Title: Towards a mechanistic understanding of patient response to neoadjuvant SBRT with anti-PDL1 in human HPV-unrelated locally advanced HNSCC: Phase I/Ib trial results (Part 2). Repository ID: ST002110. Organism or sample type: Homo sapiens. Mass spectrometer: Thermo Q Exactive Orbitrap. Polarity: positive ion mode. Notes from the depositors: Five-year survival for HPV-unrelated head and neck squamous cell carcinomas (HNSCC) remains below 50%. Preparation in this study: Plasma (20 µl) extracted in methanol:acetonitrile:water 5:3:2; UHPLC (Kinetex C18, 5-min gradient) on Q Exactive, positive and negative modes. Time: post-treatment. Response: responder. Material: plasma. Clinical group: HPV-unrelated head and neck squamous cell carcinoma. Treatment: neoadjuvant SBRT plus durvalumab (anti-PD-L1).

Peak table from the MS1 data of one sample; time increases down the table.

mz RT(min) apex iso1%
79.990 3.73 9.4e3 -
258.980 3.73 9.2e3 -
866.539 3.73 9.2e3 -
176.143 3.73 8.9e3 -
308.816 3.73 8.1e3 -
220.866 3.73 8.0e3 -
850.552 3.73 7.7e3 -
839.513 3.73 7.5e3 -
248.056 3.73 7.5e3 -
274.881 3.73 7.2e3 -
123.964 3.73 7.0e3 -
250.177 3.73 7.0e3 -
106.039 3.73 6.9e3 -
116.143 3.73 6.9e3 -
848.537 3.73 6.8e3 -
174.938 3.73 6.7e3 -
160.996 3.73 6.2e3 -
362.926 3.73 5.9e3 -
137.096 3.73 5.9e3 -
243.941 3.73 5.8e3 -
242.847 3.73 5.6e3 -
230.894 3.73 5.5e3 -
123.092 3.73 5.5e3 -
352.897 3.73 5.5e3 -
137.948 3.73 5.5e3 -
276.878 3.73 5.4e3 -
65.019 3.73 5.4e3 -
864.521 3.73 5.4e3 -
182.154 3.73 5.4e3 -
278.824 3.73 5.3e3 -
112.896 3.73 5.2e3 -
233.913 3.73 5.1e3 -
204.933 3.73 5.1e3 -
258.889 3.73 5.0e3 -
841.526 3.73 4.9e3 -
135.003 3.73 4.7e3 -
200.859 3.73 4.6e3 -
148.112 3.73 4.5e3 -
876.568 3.73 4.4e3 -
90.091 3.73 4.4e3 -
184.133 3.73 4.3e3 -
123.941 3.73 4.2e3 -
210.978 3.73 4.2e3 -
116.082 3.73 4.1e3 -
154.880 3.73 4.0e3 -
266.849 3.73 3.8e3 -
750.543 3.73 3.6e3 -
120.102 3.73 3.3e3 -
167.922 3.73 3.2e3 -
225.915 3.73 3.2e3 -
261.131 3.73 3.2e3 -
234.894 3.73 3.1e3 -
299.110 3.73 3.1e3 -
151.123 3.73 3.0e3 -
886.510 3.73 2.8e3 -
316.939 3.73 2.7e3 -
222.052 3.73 2.6e3 -
73.076 3.73 2.0e3 -
767.540 3.73 1.9e3 -
212.839 3.73 1.9e3 -
230.248 3.74 4.3e4 19
194.154 3.74 1.3e4 -
274.273 3.74 7.6e3 -
184.169 3.74 7.2e3 -
108.081 3.74 5.7e3 -
226.216 3.74 5.2e3 -
128.143 3.74 5.1e3 -
261.892 3.74 2.2e3 -
780.551 3.75 1.3e5 49
304.300 3.75 5.6e4 -
332.331 3.75 4.2e4 -
258.279 3.75 3.4e4 -
256.300 3.75 1.6e4 -
173.201 3.75 1.4e4 -
796.523 3.75 1.2e4 -
94.065 3.75 1.0e4 -
254.247 3.75 8.3e3 -
798.540 3.75 7.3e3 -
770.567 3.75 5.2e3 -
753.588 3.75 4.9e3 -
178.881 3.75 3.3e3 -
784.076 3.75 3.0e3 -
818.603 3.75 2.9e3 -
858.597 3.75 2.8e3 -
781.618 3.75 2.4e3 -
145.170 3.76 1.2e5 -
100.112 3.76 6.9e4 -
140.068 3.76 5.1e4 -
518.321 3.76 3.5e4 31
725.556 3.76 3.1e4 35
828.551 3.76 3.1e4 46
804.551 3.76 2.3e4 52
284.331 3.76 2.2e4 -
542.321 3.76 1.9e4 -
832.582 3.76 1.6e4 58
834.598 3.76 1.5e4 -
504.306 3.76 8.2e3 -
835.665 3.76 5.5e3 -
95.044 3.79 4.3e5 -
806.569 3.79 3.6e5 42
97.991 3.79 3.2e5 -
204.020 3.79 3.2e5 -
137.998 3.79 3.0e5 -
211.010 3.79 2.9e5 -
208.039 3.79 2.9e5 -
354.932 3.79 2.8e5 -
94.547 3.79 2.4e5 -
288.633 3.79 2.3e5 -
116.517 3.79 2.1e5 -
180.044 3.79 2.1e5 -
73.532 3.79 2.0e5 -
546.355 3.79 1.9e5 -
114.558 3.79 1.8e5 -
184.013 3.79 1.7e5 -
343.924 3.79 1.6e5 -
125.038 3.79 1.6e5 -
813.683 3.79 1.5e5 -
315.929 3.79 1.5e5 -
162.993 3.79 1.5e5 -
186.000 3.79 1.4e5 -
398.762 3.79 1.4e5 -
123.049 3.79 1.4e5 -
731.605 3.79 1.3e5 -
328.878 3.79 1.3e5 -
223.014 3.79 1.3e5 -
812.613 3.79 1.1e5 -
134.032 3.79 1.1e5 -
336.909 3.79 1.1e5 -
192.062 3.79 1.0e5 -
237.020 3.80 4.5e5 -
203.022 3.80 4.4e5 -
784.584 3.80 4.1e5 44
94.545 3.80 3.7e5 -
82.537 3.80 3.7e5 -
166.991 3.80 3.6e5 -
287.632 3.80 3.5e5 36
188.978 3.80 3.3e5 -
149.953 3.80 3.3e5 -
225.972 3.80 3.3e5 -
115.516 3.80 3.2e5 -
104.008 3.80 3.1e5 -
288.640 3.80 2.9e5 -
221.994 3.80 2.8e5 -
113.518 3.80 2.7e5 -
167.986 3.80 2.6e5 -
810.600 3.80 2.5e5 -
482.323 3.80 2.4e5 -
808.584 3.80 2.4e5 -
125.986 3.80 2.3e5 -
341.923 3.80 2.3e5 -
343.285 3.80 2.2e5 -
122.964 3.80 2.2e5 -
297.146 3.80 2.2e5 57
161.995 3.80 1.9e5 -
186.943 3.80 1.9e5 -
418.747 3.80 1.8e5 -
701.559 3.80 1.8e5 44
104.955 3.80 1.7e5 -
187.007 3.80 1.6e5 -
96.515 3.80 1.5e5 -
151.950 3.80 1.4e5 -
131.023 3.80 1.4e5 -
117.015 3.80 1.3e5 -
430.747 3.80 1.3e5 -
330.877 3.80 1.2e5 -
240.099 3.80 1.2e5 -
137.037 3.80 1.2e5 -
130.035 3.80 1.2e5 -
153.948 3.80 1.2e5 -
114.516 3.80 1.2e5 -
152.047 3.80 1.2e5 -
289.640 3.80 1.2e5 -
317.660 3.80 1.1e5 -
189.489 3.80 1.1e5 -
142.967 3.80 1.0e5 -
106.952 3.80 1.0e5 -
759.635 3.80 1.0e5 -
230.005 3.80 9.6e4 -
175.492 3.80 2.4e5 -
103.011 3.80 2.1e5 -
204.011 3.80 1.6e5 -
108.523 3.80 1.1e5 -
326.937 3.80 8.5e4 -
244.997 3.80 7.1e4 -
131.021 3.81 2.3e5 -
129.524 3.81 2.2e5 -
203.971 3.81 2.1e5 -
95.003 3.81 2.0e5 -
86.559 3.81 1.9e5 -
134.530 3.81 1.9e5 -
104.030 3.81 1.7e5 -
326.880 3.81 1.5e5 -
100.014 3.81 1.4e5 -
117.024 3.81 1.1e5 -
119.514 3.81 9.9e4 -
120.025 3.81 3.7e5 -
121.023 3.81 1.6e5 -
108.525 3.81 1.3e5 -
184.073 3.82 1.5e5 -
129.536 3.82 1.2e5 -
